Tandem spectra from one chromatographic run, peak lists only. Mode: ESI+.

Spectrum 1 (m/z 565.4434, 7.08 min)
{m=556.8948 h=100; m=557.3974 h=70; m=557.9006 h=53; m=133.0857 h=48; m=559.8643 h=33; m=177.1157 h=30; m=124.0794 h=22; m=208.1379 h=22; m=341.6910 h=22; m=102.0701 h=21; m=146.0894 h=21; m=155.1010 h=21; m=310.2032 h=21; m=421.2411 h=21; m=329.3064 h=20; m=103.0688 h=19; m=393.7796 h=19; m=458.7772 h=19}

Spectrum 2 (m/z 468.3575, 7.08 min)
{m=186.0764 h=100; m=187.0778 h=15; m=142.0497 h=11; m=205.0916 h=8; m=204.0869 h=7; m=387.2225 h=6; m=399.1832 h=5; m=144.0611 h=5; m=128.0753 h=5; m=219.1272 h=4; m=284.1817 h=4; m=434.1498 h=4; m=96.0435 h=4; m=102.0882 h=4; m=106.0859 h=4; m=227.1993 h=4; m=265.1593 h=4; m=451.3341 h=4}

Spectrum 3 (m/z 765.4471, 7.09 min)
{m=645.4536 h=100; m=646.4534 h=56; m=664.4677 h=40; m=665.4741 h=38; m=601.4283 h=30; m=677.3648 h=27; m=647.4590 h=23; m=663.4607 h=21; m=233.0047 h=20; m=337.1015 h=20; m=685.5087 h=19; m=283.1149 h=19; m=524.2348 h=17; m=678.3490 h=17; m=725.5417 h=16; m=602.4227 h=15; m=316.1421 h=15; m=375.2549 h=15}

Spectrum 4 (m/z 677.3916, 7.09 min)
{m=557.4020 h=100; m=558.4089 h=38; m=255.1452 h=37; m=365.1389 h=32; m=237.0676 h=26; m=265.1010 h=26; m=597.4561 h=24; m=469.3523 h=22; m=287.1539 h=22; m=598.4544 h=22; m=337.1093 h=21; m=358.2444 h=19; m=513.3907 h=17; m=131.0829 h=16; m=272.1851 h=16; m=485.3358 h=16; m=465.3168 h=15; m=283.1102 h=15}

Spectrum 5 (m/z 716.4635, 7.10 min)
{m=619.4390 h=100; m=620.4411 h=32; m=601.4310 h=13; m=621.4385 h=5; m=133.0822 h=5}

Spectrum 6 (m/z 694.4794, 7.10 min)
{m=614.4841 h=100; m=615.4858 h=36; m=597.4600 h=15; m=155.1010 h=14; m=619.4207 h=14; m=616.4904 h=13; m=365.1392 h=12; m=598.4619 h=12; m=133.0815 h=10; m=309.1991 h=10; m=311.2874 h=10; m=337.1053 h=10; m=254.1458 h=8; m=234.1380 h=8; m=243.2087 h=8; m=605.9238 h=8; m=311.0722 h=8; m=674.2881 h=8}

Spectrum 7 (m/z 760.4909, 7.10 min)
{m=663.4658 h=100; m=664.4697 h=60; m=665.4681 h=14; m=645.4564 h=10; m=722.3802 h=6; m=660.5143 h=6; m=666.4803 h=5; m=659.5099 h=5; m=679.4326 h=4}

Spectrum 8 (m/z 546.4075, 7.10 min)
{m=543.3987 h=100; m=534.8804 h=72; m=543.8997 h=70; m=537.3575 h=38; m=544.3988 h=31; m=535.3896 h=30; m=535.8889 h=28; m=177.1124 h=18; m=495.3399 h=17; m=133.0878 h=16; m=155.1059 h=16; m=268.0452 h=14; m=538.3616 h=14; m=377.2123 h=14; m=228.1323 h=13; m=497.8191 h=13; m=428.2585 h=12; m=263.2559 h=11}

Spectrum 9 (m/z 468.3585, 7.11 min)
{m=186.0762 h=100; m=142.0506 h=24; m=204.0860 h=16; m=187.0789 h=9; m=450.3270 h=8; m=232.1376 h=8; m=124.0396 h=7; m=427.2018 h=7; m=141.1693 h=6; m=111.0428 h=6; m=229.1424 h=6; m=420.7705 h=6; m=101.0783 h=5; m=105.0299 h=5; m=103.0365 h=5; m=188.0776 h=5; m=212.1237 h=5; m=221.1360 h=5}

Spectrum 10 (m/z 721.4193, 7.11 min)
{m=601.4308 h=100; m=620.4511 h=44; m=602.4390 h=40; m=221.1352 h=36; m=641.4830 h=33; m=133.0838 h=32; m=619.4454 h=29; m=718.4840 h=27; m=237.1381 h=26; m=365.1328 h=26; m=337.1053 h=23; m=548.8481 h=23; m=621.4389 h=22; m=147.0642 h=20; m=151.0766 h=20; m=178.1060 h=20; m=326.2720 h=20; m=163.1534 h=19}

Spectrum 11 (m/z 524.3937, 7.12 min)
{m=521.3834 h=100; m=521.8860 h=58; m=512.8696 h=46; m=522.3900 h=43; m=513.3759 h=33; m=515.3500 h=32; m=133.0854 h=24; m=177.1101 h=24; m=515.8531 h=23; m=513.8811 h=20; m=521.2213 h=17; m=516.3583 h=16; m=522.8839 h=16; m=102.0681 h=15; m=417.2356 h=15; m=414.7605 h=13; m=475.8092 h=13; m=522.2180 h=12}

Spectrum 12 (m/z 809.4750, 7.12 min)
{m=689.4843 h=100; m=708.4978 h=96; m=427.2055 h=76; m=690.4825 h=58; m=135.0782 h=51; m=707.4952 h=48; m=709.4952 h=41; m=794.5530 h=37; m=729.5303 h=36; m=470.3191 h=35; m=177.0965 h=29; m=410.2420 h=29; m=807.5061 h=29; m=166.0971 h=28; m=691.4796 h=28; m=546.2801 h=27; m=501.1873 h=25; m=534.8397 h=25}

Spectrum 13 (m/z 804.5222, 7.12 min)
{m=707.4926 h=100; m=708.4948 h=41; m=689.4844 h=14; m=709.4928 h=10; m=325.2759 h=6; m=704.5475 h=6; m=427.2167 h=6; m=703.5245 h=5; m=163.0797 h=5; m=705.5670 h=5; m=337.1053 h=5; m=359.2499 h=4; m=697.1111 h=4; m=319.0369 h=4; m=558.3346 h=4}

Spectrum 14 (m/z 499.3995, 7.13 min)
{m=490.8579 h=100; m=491.3599 h=64; m=493.3336 h=53; m=493.8368 h=29; m=491.8602 h=23; m=133.0866 h=19; m=450.8163 h=14; m=395.2276 h=11; m=309.1850 h=8; m=392.7415 h=8; m=210.1173 h=8; m=453.8028 h=8; m=448.3347 h=7; m=285.2798 h=7; m=482.3434 h=7; m=177.0884 h=7; m=254.1457 h=6; m=311.2966 h=6}

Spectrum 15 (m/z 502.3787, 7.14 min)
{m=493.3358 h=100; m=490.8576 h=96; m=499.3741 h=76; m=499.8719 h=72; m=491.3575 h=62; m=500.3739 h=45; m=133.0849 h=41; m=493.8380 h=40; m=421.1968 h=31; m=491.8617 h=28; m=500.3262 h=22; m=500.8769 h=19; m=384.2401 h=19; m=392.7457 h=17; m=355.0154 h=15; m=422.1937 h=15; m=439.2122 h=14; m=221.1360 h=13}

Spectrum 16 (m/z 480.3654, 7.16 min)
{m=471.3246 h=100; m=469.3468 h=94; m=468.8447 h=82; m=477.3587 h=76; m=477.8586 h=69; m=471.8252 h=46; m=469.8464 h=42; m=133.0850 h=36; m=221.1368 h=30; m=373.2112 h=27; m=472.3276 h=25; m=177.1115 h=21; m=232.1315 h=20; m=362.2250 h=19; m=362.7194 h=19; m=377.2165 h=18; m=478.3568 h=17; m=251.0428 h=15}

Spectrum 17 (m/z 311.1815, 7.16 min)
{m=309.1321 h=100; m=161.0967 h=92; m=135.0418 h=81; m=205.1969 h=46; m=180.0748 h=44; m=276.2807 h=44; m=240.1293 h=42; m=298.2641 h=42; m=133.0937 h=40; m=162.1014 h=40; m=103.0536 h=38; m=118.0799 h=38; m=309.2444 h=38; m=146.0773 h=37; m=227.1843 h=37; m=293.2790 h=37; m=136.0446 h=31}

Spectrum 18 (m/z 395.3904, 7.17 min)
{m=145.1014 h=100; m=159.1169 h=100; m=147.1159 h=61; m=133.1007 h=52; m=91.0543 h=41; m=105.0691 h=39; m=129.0701 h=38; m=173.1309 h=38; m=261.2565 h=36; m=289.2883 h=34; m=199.1488 h=34; m=161.1334 h=32; m=201.1653 h=32; m=109.1022 h=30; m=139.1461 h=30; m=157.1000 h=30; m=179.1774 h=30; m=144.0939 h=28}

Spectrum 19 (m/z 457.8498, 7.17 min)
{m=446.8322 h=100; m=449.3104 h=84; m=449.8102 h=53; m=447.3346 h=39; m=455.8474 h=39; m=455.3445 h=38; m=447.8324 h=29; m=351.1996 h=27; m=450.3143 h=23; m=329.3038 h=16; m=351.7043 h=14; m=123.1142 h=12; m=276.1494 h=12; m=456.3421 h=12; m=144.0754 h=12; m=340.2095 h=12; m=348.7315 h=12; m=383.2928 h=9}

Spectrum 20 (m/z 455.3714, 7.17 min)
{m=446.8336 h=100; m=449.3086 h=79; m=447.3316 h=64; m=449.8095 h=39; m=447.8311 h=26; m=133.0854 h=21; m=450.3158 h=20; m=340.2083 h=18; m=351.1999 h=17; m=348.7202 h=15; m=435.3668 h=15; m=438.8199 h=14; m=439.3184 h=13; m=438.3236 h=12; m=448.3360 h=11; m=453.3516 h=10; m=446.7780 h=9; m=417.3274 h=9}

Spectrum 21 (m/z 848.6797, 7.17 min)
{m=831.6060 h=100; m=133.0844 h=76; m=832.6140 h=54; m=833.6021 h=46; m=378.2186 h=38; m=414.2625 h=37; m=751.5128 h=37; m=485.2964 h=35; m=175.9897 h=33; m=311.2686 h=32; m=370.3069 h=32; m=155.1084 h=29; m=311.2195 h=29; m=365.2170 h=29; m=412.4275 h=29; m=134.0887 h=28; m=177.1124 h=28; m=393.2353 h=27}

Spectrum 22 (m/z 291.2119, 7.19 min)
{m=161.0598 h=100; m=179.0699 h=68; m=133.0638 h=22; m=162.0632 h=21; m=134.0679 h=11; m=180.0748 h=10; m=118.0423 h=9; m=178.0634 h=9; m=129.0152 h=5; m=160.0547 h=5; m=175.1071 h=5; m=181.0766 h=5; m=268.9866 h=5; m=102.0480 h=5; m=103.0548 h=4}

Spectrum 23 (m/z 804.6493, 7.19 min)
{m=787.5760 h=100; m=133.0864 h=40; m=788.5730 h=31; m=221.1403 h=27; m=353.2121 h=26; m=283.2645 h=25; m=789.5856 h=22; m=309.1944 h=21; m=329.3040 h=19; m=177.1255 h=18; m=692.7554 h=18; m=285.2748 h=17; m=199.1222 h=17; m=389.2515 h=17; m=567.4710 h=17; m=156.0730 h=15; m=799.0534 h=15; m=141.0228 h=15}

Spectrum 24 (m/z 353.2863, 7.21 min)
{m=291.1718 h=100; m=133.0890 h=90; m=275.2440 h=86; m=119.0858 h=83; m=231.1419 h=83; m=263.1557 h=79; m=103.0748 h=76; m=137.1284 h=76; m=309.1255 h=76; m=314.2148 h=76; m=131.0897 h=72; m=141.0676 h=72; m=196.0175 h=72; m=345.8821 h=72; m=350.7577 h=72; m=147.9576 h=69; m=330.6714 h=69; m=331.2997 h=69}

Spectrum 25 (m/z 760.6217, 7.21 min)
{m=743.5579 h=100; m=744.5584 h=48; m=219.1182 h=34; m=177.1158 h=24; m=311.2920 h=22; m=753.9971 h=22; m=285.2749 h=21; m=133.0856 h=20; m=755.0263 h=20; m=189.0494 h=20; m=353.2643 h=20; m=99.0516 h=18; m=239.2520 h=18; m=743.4686 h=18; m=221.1341 h=18; m=227.1033 h=18; m=377.2330 h=18; m=514.8044 h=18}

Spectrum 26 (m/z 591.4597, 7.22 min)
{m=411.3612 h=100; m=412.3639 h=35; m=429.3741 h=12; m=145.0982 h=8; m=413.3705 h=5; m=430.3778 h=4}

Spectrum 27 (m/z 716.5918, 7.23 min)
{m=699.5220 h=100; m=700.5251 h=43; m=133.0856 h=24; m=265.1621 h=18; m=221.1370 h=17; m=241.2501 h=15; m=177.1110 h=15; m=330.3120 h=14; m=329.3036 h=13; m=503.3019 h=13; m=714.4378 h=13; m=309.1887 h=12; m=283.2601 h=11; m=285.2753 h=11; m=353.2180 h=11; m=397.2352 h=11; m=415.2609 h=11; m=443.0014 h=11}

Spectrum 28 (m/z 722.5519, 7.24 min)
{m=718.5639 h=100; m=283.2611 h=69; m=702.5248 h=65; m=133.0853 h=45; m=719.4274 h=40; m=719.5634 h=40; m=103.0748 h=38; m=244.1718 h=38; m=295.8655 h=38; m=719.4764 h=38; m=296.2983 h=37; m=394.2806 h=34; m=413.2613 h=34; m=481.2665 h=34; m=720.9473 h=34; m=592.3756 h=33; m=720.5545 h=32; m=142.1252 h=31}

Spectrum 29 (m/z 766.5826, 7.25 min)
{m=310.3091 h=100; m=311.3128 h=49; m=399.1936 h=29; m=764.5596 h=27; m=745.4532 h=25; m=762.5789 h=25; m=763.5944 h=25; m=221.1388 h=24; m=294.1717 h=22; m=387.2263 h=22; m=190.1143 h=22; m=485.0073 h=22; m=107.0855 h=20; m=414.2989 h=20; m=510.2272 h=20; m=347.0257 h=19; m=394.2096 h=19; m=642.8231 h=19}

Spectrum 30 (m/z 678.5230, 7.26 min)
{m=365.1353 h=100; m=283.2687 h=79; m=337.1042 h=75; m=674.5293 h=44; m=311.2967 h=34; m=675.5345 h=34; m=481.2579 h=33; m=643.4412 h=31; m=133.0847 h=28; m=676.5099 h=28; m=351.2458 h=26; m=366.1713 h=26; m=515.8247 h=26; m=117.0939 h=25; m=255.1515 h=25; m=188.1021 h=24; m=476.3160 h=24; m=583.3232 h=24}

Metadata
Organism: Homo sapiens
MS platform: maXis
Material: skin swab
Study: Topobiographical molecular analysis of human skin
